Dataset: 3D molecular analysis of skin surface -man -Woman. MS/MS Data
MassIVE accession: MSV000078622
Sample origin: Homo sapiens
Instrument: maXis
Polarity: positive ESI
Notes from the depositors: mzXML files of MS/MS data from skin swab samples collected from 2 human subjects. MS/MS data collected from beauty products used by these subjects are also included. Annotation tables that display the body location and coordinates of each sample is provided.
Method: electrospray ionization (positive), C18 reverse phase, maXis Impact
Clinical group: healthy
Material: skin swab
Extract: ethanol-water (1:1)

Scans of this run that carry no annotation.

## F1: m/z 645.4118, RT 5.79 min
139.072 349
175.109 395
211.065 465
217.084 364
300.166 472
303.143 558
334.139 364
374.205 387
377.218 380
391.184 349
413.260 341
435.219 503
436.341 341
437.223 341
438.214 387
569.858 410
643.368 403
645.416 999

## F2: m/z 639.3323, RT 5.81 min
149.105 266
241.076 313
266.212 393
314.255 320
323.213 313
332.202 260
335.169 266
340.363 293
430.226 260
435.294 366
491.295 340
518.131 300
606.260 260
610.664 333
636.257 306
636.859 380
637.718 300
639.336 999

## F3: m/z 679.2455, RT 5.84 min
112.049 200
149.104 200
169.124 208
256.201 188
337.102 999
345.864 232
364.182 188
365.136 759
366.186 184
368.162 188
369.117 204
449.274 200
465.294 200
520.254 232
522.270 180
523.235 176
608.334 204
645.325 212

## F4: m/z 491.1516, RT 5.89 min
155.034 275
181.085 312
185.946 381
188.086 319
217.921 287
223.022 312
233.193 300
334.096 999
334.168 306
336.172 281
365.197 275
398.671 281
459.354 269
473.348 262
475.123 269
478.123 269
489.253 300
489.323 269

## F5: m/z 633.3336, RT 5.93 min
119.081 121
159.115 139
195.105 134
255.180 145
317.205 163
319.222 191
320.177 227
321.234 137
335.222 134
337.102 999
338.106 175
369.217 134
422.836 152
529.661 132
554.347 126
593.242 145
611.273 168
630.318 137

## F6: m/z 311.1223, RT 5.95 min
125.091 495
141.083 352
142.939 999
143.088 314
149.058 352
163.114 342
165.979 190
216.832 238
233.768 209
233.884 152
235.210 190
250.222 409
273.141 523
293.244 305
294.206 352
309.139 457
309.170 276
309.205 381

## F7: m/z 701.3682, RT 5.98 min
119.084 283
129.065 227
130.075 247
165.031 268
205.119 211
213.121 335
335.173 268
357.126 242
400.220 216
416.078 252
422.129 211
447.269 232
464.295 216
609.564 232
669.384 263
679.408 216
698.455 211
701.370 999

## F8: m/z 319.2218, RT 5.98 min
149.061 416
249.031 255
261.019 357
276.239 248
279.128 248
298.197 117
301.222 299
305.138 408
316.111 387
317.211 445
317.332 394
319.226 999

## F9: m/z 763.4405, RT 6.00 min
158.100 212
199.033 241
237.161 212
267.099 241
288.093 207
333.201 212
483.286 212
493.888 226
551.128 226
592.863 231
622.232 290
653.827 276
692.360 217
761.078 251
761.387 256
761.424 280
761.466 305
763.445 999

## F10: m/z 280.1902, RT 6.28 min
150.088 245
184.821 51
205.190 169
217.058 313
229.183 398
238.180 339
260.177 245
260.970 51
280.187 999

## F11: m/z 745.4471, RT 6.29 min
211.137 706
214.205 827
224.063 723
227.130 723
237.106 861
323.266 758
425.220 792
518.284 740
519.313 792
566.361 930
607.367 723
680.309 827
682.003 792
723.111 878
728.371 827
742.387 982
743.391 965
745.443 999

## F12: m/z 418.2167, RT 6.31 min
170.133 292
190.207 330
202.120 330
253.135 392
276.159 284
284.100 323
294.199 346
305.138 353
319.232 307
327.114 284
336.128 292
357.144 353
374.170 284
394.695 400
401.247 292
411.784 407
415.302 330
418.220 999

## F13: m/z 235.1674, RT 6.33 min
85.057 214
132.944 77
135.052 60
194.022 146
219.213 159
233.084 300
235.170 999

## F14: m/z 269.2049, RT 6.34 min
97.103 378
104.066 396
105.047 378
117.939 54
131.105 531
158.957 279
162.921 333
186.998 351
193.188 378
267.128 423
267.154 468
269.207 999

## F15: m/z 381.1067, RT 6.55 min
134.066 348
161.132 321
177.121 252
307.227 304
328.065 226
331.220 295
334.149 304
339.200 226
353.190 295
359.189 382
360.862 182
365.231 443
379.277 261
381.112 999

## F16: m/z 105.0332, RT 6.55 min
96.482 157
105.034 999

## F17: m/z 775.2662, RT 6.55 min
111.080 90
201.057 81
243.096 129
281.206 72
311.126 76
318.130 79
341.116 72
353.052 72
364.056 96
365.136 999
366.141 527
367.142 136
430.906 71
431.114 77
476.406 95
586.362 93
613.608 76
652.453 79

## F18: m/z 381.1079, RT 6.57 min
95.085 206
107.041 293
151.976 170
253.187 185
265.167 155
338.716 165
365.185 247
365.277 227
381.108 999

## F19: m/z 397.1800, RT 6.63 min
150.911 94
151.093 170
155.098 94
169.199 100
175.095 78
247.083 85
267.772 85
272.305 89
279.083 139
284.113 81
319.281 740
320.291 118
341.108 109
368.161 85
393.209 79
395.246 460
395.308 103
397.181 999

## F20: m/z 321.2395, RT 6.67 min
125.066 495
165.054 341
186.120 239
187.068 367
283.329 102
303.228 248
313.084 273
319.183 572
319.226 239
321.237 999

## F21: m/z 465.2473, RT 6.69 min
183.115 220
222.965 192
231.040 263
280.865 188
292.848 263
301.132 235
327.164 249
342.194 183
374.836 183
382.322 183
385.290 999
385.672 192
386.290 455
395.273 202
412.208 249
425.204 244
437.193 225
463.306 488

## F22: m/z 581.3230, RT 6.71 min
177.159 131
217.880 99
244.945 118
245.890 104
301.141 458
309.268 104
339.141 96
341.260 112
365.197 104
440.149 118
535.300 96
542.096 118
542.323 123
558.672 118
558.719 134
578.376 115
579.319 289
581.329 999

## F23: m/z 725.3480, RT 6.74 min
75.993 120
123.078 106
171.118 111
184.068 111
221.183 106
241.045 109
338.826 111
349.192 113
365.142 389
377.748 113
383.105 134
383.204 999
384.251 139
511.321 157
549.270 111
628.389 111
722.737 123
723.400 169

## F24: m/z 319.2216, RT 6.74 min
119.099 128
145.097 142
206.178 124
216.976 107
220.248 164
235.137 107
245.076 149
266.144 192
282.937 82
283.118 142
310.281 28
317.205 256
319.224 999

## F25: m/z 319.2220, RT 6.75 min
134.085 12
135.043 77
144.109 91
146.087 105
177.166 75
216.115 93
238.177 89
240.983 44
245.079 123
256.259 68
265.319 89
303.693 68
316.170 89
317.213 72
317.286 48
319.225 999

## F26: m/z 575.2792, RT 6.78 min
121.000 89
131.007 84
142.944 108
172.080 100
227.121 87
257.196 100
265.099 167
332.231 91
364.250 123
429.306 95
438.318 106
449.755 89
455.347 98
499.321 108
540.447 113
573.422 171
573.679 89
575.279 999

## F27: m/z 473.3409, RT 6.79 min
99.968 126
147.118 123
152.084 130
157.073 130
183.107 133
227.121 148
237.180 133
245.076 133
299.228 119
351.170 180
365.136 112
427.325 126
428.189 148
439.285 133
445.309 133
470.935 184
471.345 151
473.341 999

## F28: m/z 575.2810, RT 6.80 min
97.105 163
105.068 150
133.102 182
177.045 150
195.072 188
227.124 138
227.145 144
255.183 141
261.105 141
266.108 135
313.275 138
365.140 166
471.324 229
495.384 329
538.774 166
555.843 138
572.384 320
575.285 999

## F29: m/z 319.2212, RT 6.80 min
125.078 154
165.126 154
167.137 111
194.949 193
199.998 161
207.096 193
222.169 21
249.099 168
305.159 161
317.208 254
319.224 999

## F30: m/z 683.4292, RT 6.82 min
97.097 96
142.064 117
146.094 88
155.073 148
215.088 105
243.110 100
271.154 90
276.115 94
303.141 101
306.143 94
331.170 88
401.211 94
594.351 101
597.323 152
607.377 98
651.402 103
681.425 115
683.424 999

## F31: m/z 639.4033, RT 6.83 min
127.034 108
155.066 89
158.102 107
178.119 105
186.090 99
190.070 101
224.087 107
243.132 99
271.145 95
287.164 101
375.198 129
540.391 99
553.295 118
561.409 196
624.050 93
636.373 108
637.383 135
639.405 999

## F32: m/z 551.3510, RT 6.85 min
107.085 45
108.994 49
149.061 48
174.951 52
188.102 50
200.102 46
271.157 49
316.722 46
333.197 46
380.146 64
460.929 44
479.251 45
508.300 51
519.318 50
529.509 54
548.668 49
549.370 120
551.354 999

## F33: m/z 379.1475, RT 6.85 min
107.966 60
166.209 50
195.130 57
223.896 64
240.980 68
244.108 55
247.080 69
302.203 67
324.735 60
335.234 67
337.103 67
359.272 67
362.975 60
363.303 51
370.778 54
376.882 72
377.292 55
379.151 999

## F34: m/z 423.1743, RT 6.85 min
153.151 112
173.100 88
239.164 103
285.208 71
294.937 69
298.186 92
301.360 95
313.201 80
320.239 93
335.190 77
337.113 75
371.211 73
378.034 95
394.754 114
402.188 95
421.224 78
421.274 92
423.173 999

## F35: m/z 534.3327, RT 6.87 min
142.111 75
202.159 52
237.106 46
337.110 46
340.264 48
359.381 46
429.240 48
450.261 48
490.929 56
495.411 49
497.319 47
518.842 49
523.334 46
523.850 67
531.375 108
531.852 133
532.359 138
534.338 999

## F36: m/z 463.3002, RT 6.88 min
122.102 56
145.069 53
186.117 62
215.089 52
221.144 54
261.144 66
294.844 55
314.251 58
372.970 52
377.187 60
378.201 55
413.054 66
418.846 72
439.254 66
447.761 67
452.249 53
457.368 60
463.300 999

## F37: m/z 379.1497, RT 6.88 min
93.072 206
128.961 190
188.913 212
245.079 201
257.120 185
263.265 206
271.144 174
353.201 223
357.020 255
358.955 271
362.281 201
363.326 310
369.232 206
374.132 206
377.199 233
377.232 174
377.266 271
379.145 999

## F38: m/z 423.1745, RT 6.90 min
141.128 49
163.073 60
246.059 49
265.754 55
309.125 47
336.665 48
341.219 45
343.156 55
375.238 54
376.152 64
381.265 59
387.254 94
396.350 60
409.305 60
420.285 73
421.283 141
421.347 57
423.177 999

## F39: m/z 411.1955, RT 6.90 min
95.086 158
133.068 158
201.179 203
243.148 166
262.890 154
283.179 244
299.026 162
301.143 227
305.176 146
318.198 175
351.186 162
393.246 146
397.296 175
409.081 183
409.195 150
409.266 999
409.695 390
411.200 824

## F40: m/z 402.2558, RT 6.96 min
146.089 34
188.094 36
227.127 34
239.300 39
265.164 33
305.232 32
313.219 34
318.202 32
357.092 31
377.729 34
379.825 32
382.214 44
391.261 38
391.762 46
399.309 34
399.781 37
400.306 52
402.257 999

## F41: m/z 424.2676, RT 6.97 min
86.037 125
95.086 144
105.037 127
109.067 130
117.066 125
210.118 141
239.155 144
259.250 147
262.120 125
305.277 122
370.208 159
388.257 139
390.256 122
417.239 130
419.230 144
421.345 190
422.341 159
424.271 999

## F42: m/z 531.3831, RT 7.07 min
181.050 50
194.941 59
211.100 47
227.121 44
253.954 52
311.253 58
325.263 44
330.706 41
334.113 47
440.221 54
440.822 43
450.680 57
489.431 41
498.379 49
509.621 48
528.677 50
529.762 47
531.385 999

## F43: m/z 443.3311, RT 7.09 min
105.076 34
105.131 30
111.047 41
113.012 35
167.094 33
209.046 34
213.100 30
235.039 45
342.187 44
355.206 40
402.313 33
417.760 37
418.261 30
425.685 30
434.228 38
441.264 50
441.324 33
443.334 999

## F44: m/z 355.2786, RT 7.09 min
126.980 88
131.087 54
147.084 57
195.141 55
221.162 49
223.153 49
224.824 59
230.887 49
237.223 49
258.946 71
267.998 70
279.260 59
295.286 61
307.204 59
314.188 51
331.302 57
335.293 57
355.281 999

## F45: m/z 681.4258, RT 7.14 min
261.134 489
301.833 622
314.184 428
325.202 642
329.154 428
367.021 428
372.156 459
383.184 714
385.250 428
450.485 489
492.708 469
522.393 448
547.177 428
626.668 438
662.456 561
677.483 571
678.440 530
679.434 999

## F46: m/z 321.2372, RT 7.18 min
107.044 138
123.050 133
145.085 198
145.100 259
188.157 150
201.148 194
234.749 61
240.119 142
252.162 146
279.044 174
287.783 202
296.101 81
319.161 158
321.240 999

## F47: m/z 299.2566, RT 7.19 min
85.114 523
115.072 639
133.103 511
161.127 593
171.136 581
183.135 476
192.868 569
239.243 523
244.055 534
245.226 476
246.238 662
258.101 674
260.200 674
263.239 488
281.247 999
289.108 697
297.198 651
297.248 674

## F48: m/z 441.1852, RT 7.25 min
105.035 174
120.093 182
134.087 151
155.146 218
255.215 159
264.241 182
292.154 159
331.397 254
351.207 202
360.201 190
371.266 151
379.902 182
390.311 174
417.686 194
418.207 174
431.251 174
438.289 170
441.191 999

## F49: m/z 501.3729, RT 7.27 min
133.098 279
139.069 217
158.957 347
180.095 245
199.073 306
245.134 306
364.224 258
375.130 224
401.251 217
439.215 306
443.283 245
449.654 211
485.467 231
498.370 326
499.159 217
499.304 217
499.350 625
501.371 999

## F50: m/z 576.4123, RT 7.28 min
133.102 177
209.123 177
209.144 183
214.112 130
238.758 143
309.275 137
375.199 140
380.127 124
416.256 124
427.316 124
457.517 223
546.595 211
547.447 127
555.407 149
571.365 146
573.369 130
574.833 152
576.418 999

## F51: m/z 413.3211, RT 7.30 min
76.877 186
142.133 296
162.013 216
204.194 176
220.233 171
265.183 191
267.239 241
279.227 246
301.149 226
329.267 166
335.289 236
365.307 171
376.291 166
380.468 176
395.372 146
403.719 191
411.240 201
413.318 999

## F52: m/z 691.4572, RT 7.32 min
91.061 280
127.040 220
199.039 265
215.098 245
217.102 195
226.962 195
288.113 245
313.271 220
329.180 195
334.222 190
340.286 255
385.302 220
654.759 195
672.504 210
687.430 250
689.414 310
689.443 395
691.452 999

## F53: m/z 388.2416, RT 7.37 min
245.220 604
245.775 666
260.210 666
274.185 791
277.116 708
289.196 708
341.665 125
367.182 999
383.211 562
386.155 562
386.292 728

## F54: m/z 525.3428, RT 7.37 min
79.007 134
121.097 172
133.085 140
201.143 137
271.316 153
273.168 150
307.228 134
425.099 134
471.800 131
507.396 134
509.313 207
509.420 175
514.816 140
522.597 182
523.319 236
523.366 175
523.607 185
525.350 999

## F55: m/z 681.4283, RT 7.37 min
191.202 371
223.168 443
237.220 395
358.221 379
365.129 701
414.083 443
439.237 371
463.348 379
507.376 443
549.346 403
618.036 443
648.349 387
663.429 451
677.874 379
678.466 507
679.439 830
679.734 500
681.434 999

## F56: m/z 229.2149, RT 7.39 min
84.907 248
101.049 312
103.074 312
123.118 299
135.113 235
141.124 363
158.967 229
162.175 293
164.158 274
183.170 216
227.125 229
229.216 999

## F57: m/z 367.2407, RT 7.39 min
109.969 104
188.160 122
189.015 112
201.157 114
211.271 104
212.874 127
221.959 112
227.932 135
265.294 107
275.277 154
276.331 112
285.128 114
303.143 99
332.094 120
339.193 112
348.724 127
365.132 739
367.245 999

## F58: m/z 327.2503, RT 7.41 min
113.845 432
128.112 322
133.100 296
147.123 347
189.201 330
209.075 305
230.191 372
246.880 457
261.266 305
269.133 305
285.276 305
286.285 390
307.189 398
307.270 322
325.193 999
325.277 381
325.367 313
327.248 347

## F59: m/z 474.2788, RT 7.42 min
111.950 370
136.121 377
138.139 307
161.135 259
181.115 259
216.132 280
223.025 335
261.257 224
269.149 265
409.188 217
410.736 259
423.815 300
453.338 245
455.355 210
471.330 300
472.325 238
472.370 230
474.276 999

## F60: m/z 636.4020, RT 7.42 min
151.114 892
188.110 615
269.156 630
270.182 769
321.216 630
337.103 861
395.333 615
405.256 676
406.290 923
427.239 769
495.563 615
513.335 630
575.421 738
628.703 999
633.328 830
634.375 846
634.435 846
636.407 877

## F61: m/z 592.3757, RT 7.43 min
158.967 74
211.097 107
232.140 76
277.221 69
363.700 79
437.073 76
444.494 95
452.960 67
473.209 74
495.371 69
531.265 81
582.263 89
589.398 76
589.908 137
590.103 117
590.152 77
590.403 186
592.373 999

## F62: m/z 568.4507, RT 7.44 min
95.091 431
121.103 534
144.071 568
183.059 590
205.190 556
209.129 454
226.941 409
267.092 465
303.142 443
320.139 465
381.268 454
525.281 397
545.405 420
565.364 999
565.442 488
566.346 420
566.480 465
568.444 738

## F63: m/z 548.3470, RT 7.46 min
217.102 71
235.127 72
243.142 97
258.097 79
275.157 81
298.169 89
309.132 76
337.110 71
495.234 74
502.346 69
529.844 72
537.033 84
537.361 106
537.878 72
545.868 193
546.377 174
546.847 76
548.349 999

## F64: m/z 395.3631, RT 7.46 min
91.053 189
123.111 259
133.121 239
145.102 199
177.106 204
187.148 263
199.146 239
201.159 194
213.155 224
243.198 219
289.304 224
301.305 204
331.133 204
349.203 239
355.226 184
361.679 234
377.328 204
395.368 999

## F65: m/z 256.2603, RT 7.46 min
125.901 79
133.963 64
156.971 125
158.809 79
175.138 89
186.984 74
187.175 94
191.185 104
208.215 107
212.142 81
215.039 79
256.261 999

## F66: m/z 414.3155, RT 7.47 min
102.052 386
130.047 570
141.062 315
147.026 315
175.143 473
217.028 324
229.072 421
259.145 368
273.102 394
362.141 386
372.231 315
384.247 324
387.293 272
395.372 298
396.331 289
411.377 298
412.710 333
414.318 999

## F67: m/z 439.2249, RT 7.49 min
169.871 115
221.079 125
257.126 128
291.176 152
305.792 162
361.195 179
365.193 125
374.198 122
374.244 115
375.315 179
401.251 213
417.711 175
423.368 122
436.317 122
436.753 169
437.288 115
437.323 128
439.231 999

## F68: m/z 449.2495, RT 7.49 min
184.065 252
218.756 440
228.958 338
259.035 275
265.183 291
287.151 283
295.200 283
305.166 283
307.238 236
348.921 315
353.236 315
369.299 999
370.302 346
434.311 283
446.297 346
447.252 315
447.339 338
449.250 488

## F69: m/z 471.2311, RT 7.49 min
137.098 271
142.933 278
158.995 265
217.196 225
225.113 218
249.106 225
278.038 199
293.283 509
388.779 251
391.354 258
417.337 159
431.057 278
444.272 364
453.266 311
453.363 192
455.264 225
469.341 404
471.238 999

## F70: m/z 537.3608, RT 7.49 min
99.080 391
133.105 460
201.108 382
242.785 426
352.753 374
366.194 417
398.342 443
410.167 460
422.484 434
431.015 417
471.233 495
472.232 391
497.349 374
504.326 999
504.839 539
512.785 382
535.324 539
537.363 417

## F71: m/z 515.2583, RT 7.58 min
191.103 777
241.203 416
251.051 624
348.222 583
388.857 361
415.225 430
426.083 555
435.344 458
435.382 458
436.391 833
476.220 610
481.337 708
492.267 597
512.353 639
513.308 416
513.353 472
513.394 624
515.266 999

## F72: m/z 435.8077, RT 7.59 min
119.084 293
135.117 312
147.104 394
199.970 312
205.091 467
277.215 376
303.222 495
355.285 403
362.202 394
367.185 293
381.669 422
399.330 312
419.217 486
421.298 312
427.290 440
427.790 367
433.286 999
433.743 330

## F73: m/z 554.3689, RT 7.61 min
110.908 149
242.132 134
245.133 125
261.122 164
295.184 137
299.195 158
353.270 155
400.236 131
475.334 128
499.348 125
501.045 152
522.799 143
526.350 143
551.391 179
551.889 131
552.355 137
552.396 140
554.367 999

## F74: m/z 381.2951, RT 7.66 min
195.102 451
236.294 379
275.844 282
311.186 89
323.173 266
337.988 234
340.925 395
366.304 298
379.273 314
381.293 999
